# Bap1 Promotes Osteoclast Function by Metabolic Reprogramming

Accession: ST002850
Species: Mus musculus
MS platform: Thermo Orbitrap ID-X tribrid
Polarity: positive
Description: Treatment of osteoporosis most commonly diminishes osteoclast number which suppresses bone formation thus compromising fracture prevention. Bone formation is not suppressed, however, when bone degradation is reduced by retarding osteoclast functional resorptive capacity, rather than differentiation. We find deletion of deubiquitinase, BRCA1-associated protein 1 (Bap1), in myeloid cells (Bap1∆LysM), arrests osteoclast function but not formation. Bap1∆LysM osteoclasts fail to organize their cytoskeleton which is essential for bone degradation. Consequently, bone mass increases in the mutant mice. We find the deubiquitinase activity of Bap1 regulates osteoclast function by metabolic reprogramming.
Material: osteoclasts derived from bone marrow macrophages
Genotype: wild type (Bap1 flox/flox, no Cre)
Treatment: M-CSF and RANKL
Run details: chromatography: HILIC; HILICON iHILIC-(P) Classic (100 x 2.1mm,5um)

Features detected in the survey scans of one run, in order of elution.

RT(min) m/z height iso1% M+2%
5.96 646.282 1.5e5 - -
5.96 461.272 1.1e5 - -
5.96 112.023 9.4e4 - -
5.96 635.101 8.4e4 - -
5.96 87.055 8.0e4 - -
5.96 154.059 7.3e4 - -
5.96 262.103 6.7e4 - -
5.96 93.045 5.8e4 - -
5.96 87.079 3.5e4 - -
5.98 173.480 2.0e5 - -
5.98 130.159 1.5e5 - -
5.98 185.165 1.1e5 - -
5.98 92.016 1.1e5 - -
5.98 343.165 8.6e4 - -
5.98 361.088 8.4e4 - -
5.98 527.283 4.2e4 - -
6.01 487.299 9.8e4 - -
6.01 336.088 7.5e4 - -
6.01 93.040 2.5e4 - -
6.04 345.078 1.9e5 - -
6.04 310.176 9.0e4 - -
6.04 282.120 8.0e4 - -
6.04 338.182 7.8e4 - -
6.04 333.214 5.6e4 - -
6.07 249.108 1.1e5 - -
6.07 604.385 8.8e4 42 -
6.07 83.060 6.9e4 - -
6.07 132.102 5.7e4 - -
6.10 101.071 1.9e5 - -
6.10 116.034 1.5e5 - -
6.10 411.224 1.0e5 - -
6.10 411.247 8.8e4 - -
6.10 632.337 5.9e4 - -
6.10 721.423 4.7e4 118 -
6.10 596.304 3.9e4 - -
6.10 485.283 3.3e4 - -
6.10 445.277 2.9e4 - -
6.10 274.187 1.9e4 - -
6.10 199.180 1.6e4 - -
6.13 285.672 1.7e5 - -
6.13 217.129 1.1e5 - -
6.13 408.222 1.1e5 27 -
6.13 147.080 1.1e5 - -
6.13 73.790 1.1e5 - -
6.13 74.024 1.0e5 - -
6.13 73.791 9.7e4 - -
6.13 147.073 8.9e4 - -
6.13 206.127 8.8e4 - -
6.13 686.098 7.6e4 - -
6.13 147.081 6.7e4 - -
6.13 150.112 6.6e4 - -
6.13 423.732 5.7e4 - -
6.13 570.336 5.4e4 - -
6.13 616.367 5.3e4 - -
6.13 561.778 3.8e4 - -
6.13 276.168 3.7e4 - -
6.13 72.081 3.3e4 - -
6.13 246.181 2.9e4 - -
6.13 418.241 2.9e4 - -
6.13 274.151 2.6e4 - -
6.13 131.047 2.5e4 - -
6.16 627.357 2.0e5 32 -
6.16 130.053 8.7e4 - -
6.16 148.073 7.6e4 - -
6.16 104.071 7.1e4 - -
6.16 227.642 6.9e4 - -
6.16 282.064 6.4e4 - -
6.16 246.145 6.1e4 - -
6.16 300.203 4.8e4 - -
6.16 375.199 4.4e4 - -
6.16 331.209 3.1e4 - -
6.16 293.146 2.6e4 - -
6.16 162.076 2.3e4 - -
6.19 123.055 2.0e5 - -
6.19 314.182 1.5e5 34 -
6.19 454.277 1.1e5 - -
6.19 306.130 1.1e5 - -
6.19 473.120 4.4e4 - -
6.19 531.277 3.7e4 - -
6.19 118.064 2.2e4 - -
6.19 169.058 2.0e4 - -
6.22 569.314 1.9e5 52 -
6.22 357.225 1.5e5 17 -
6.22 360.150 1.0e5 - -
6.22 609.328 9.9e4 68 -
6.22 156.042 7.8e4 - -
6.22 260.172 6.3e4 - -
6.22 365.105 5.8e4 - -
6.22 670.389 3.9e4 - -
6.22 289.187 3.2e4 - -
6.22 585.311 3.2e4 52 -
6.22 293.159 3.1e4 - -
6.22 519.289 2.8e4 - -
6.22 256.153 2.6e4 - -
6.22 473.283 2.5e4 - -
6.22 347.193 2.2e4 - -
6.22 262.176 2.1e4 - -
6.22 88.076 1.6e4 - -
6.22 166.086 1.5e4 - -
6.25 367.150 1.3e5 18 -
6.25 168.044 1.3e5 - -
6.25 414.246 1.1e5 20 -
6.25 391.201 8.1e4 - -
6.25 315.203 4.0e4 - -
6.25 415.212 3.0e4 - -
6.25 444.257 2.9e4 - -
6.25 235.092 2.5e4 - -
6.25 333.172 2.1e4 - -
6.25 546.300 1.9e4 - -
6.25 444.245 1.8e4 - -
6.25 96.044 1.3e4 - -
6.25 489.278 1.2e4 - -
6.28 552.775 1.7e5 46 -
6.28 386.240 1.3e5 17 -
6.28 373.219 1.2e5 18 -
6.28 286.158 1.2e5 29 -
6.28 416.250 7.2e4 - -
6.28 72.044 5.7e4 - -
6.28 571.309 5.6e4 - -
6.28 714.389 5.3e4 49 -
6.28 643.316 3.2e4 - -
6.28 724.364 3.1e4 - -
6.28 457.277 3.0e4 - -
6.28 69.033 2.9e4 - -
6.28 173.021 2.6e4 - -
6.28 89.115 1.7e4 - -
6.28 310.087 1.2e4 - -
6.31 360.224 1.5e5 - -
6.31 345.213 1.2e5 14 -
6.31 728.364 1.1e5 168 -
6.31 414.091 9.6e4 21 -
6.31 112.051 6.2e4 - -
6.31 176.093 6.0e4 - -
6.31 184.069 5.9e4 - -
6.31 404.250 5.5e4 - -
6.31 117.066 5.0e4 - -
6.31 86.096 4.9e4 - -
6.31 95.060 3.4e4 - -
6.31 308.064 3.2e4 - -
6.31 615.853 2.4e4 - -
6.31 431.261 2.3e4 - -
6.31 348.177 2.2e4 - -
6.31 138.066 1.9e4 - -
6.31 651.322 1.6e4 - -
6.31 669.347 1.4e4 - -
6.31 531.289 1.3e4 - -
6.34 97.028 1.8e5 - -
6.34 367.139 1.0e5 - -
6.34 508.109 7.5e4 - -
6.34 194.085 6.5e4 - -
6.34 345.106 5.4e4 - -
6.34 214.091 4.8e4 - -
6.34 125.000 4.6e4 - -
6.34 206.055 4.2e4 - -
6.34 314.669 3.8e4 - -
6.34 637.365 3.7e4 - -
6.34 125.071 3.5e4 - -
6.34 207.124 3.2e4 - -
6.34 235.913 3.2e4 - -
6.34 113.107 2.2e4 - -
6.34 404.214 1.2e4 - -
6.34 123.092 1.1e4 - -
6.34 289.164 1.1e4 - -
6.37 88.112 2.0e5 - -
6.37 262.051 1.9e5 - -
6.37 601.312 1.6e5 56 -
6.37 430.086 1.4e5 - -
6.37 400.075 1.0e5 13 -
6.37 76.039 9.7e4 - -
6.37 347.025 8.6e4 - -
6.37 184.070 8.0e4 - -
6.37 286.151 7.9e4 - -
6.37 649.079 7.4e4 - -
6.37 231.098 4.9e4 - -
6.37 213.016 3.9e4 - -
6.37 120.066 2.8e4 - -
6.37 266.123 2.8e4 - -
6.37 185.070 2.8e4 - -
6.37 589.812 2.7e4 - -
6.37 228.196 2.6e4 - -
6.37 184.081 2.5e4 - -
6.37 377.239 2.4e4 - -
6.37 491.223 2.4e4 - -
6.37 530.091 2.0e4 - -
6.37 516.288 1.7e4 - -
6.37 298.667 1.6e4 - -
6.37 145.986 1.6e4 - -
6.37 107.060 1.6e4 - -
6.37 488.283 1.5e4 - -
6.37 383.217 1.5e4 - -
6.37 342.070 1.4e4 - -
6.37 70.065 9.9e3 - -
6.37 128.071 9.6e3 - -
6.40 118.086 1.2e5 - -
6.40 479.788 8.1e4 52 -
6.40 271.104 7.6e4 - -
6.40 323.145 5.5e4 - -
6.40 471.784 4.8e4 - -
6.40 459.267 4.6e4 - -
6.40 118.123 4.3e4 - -
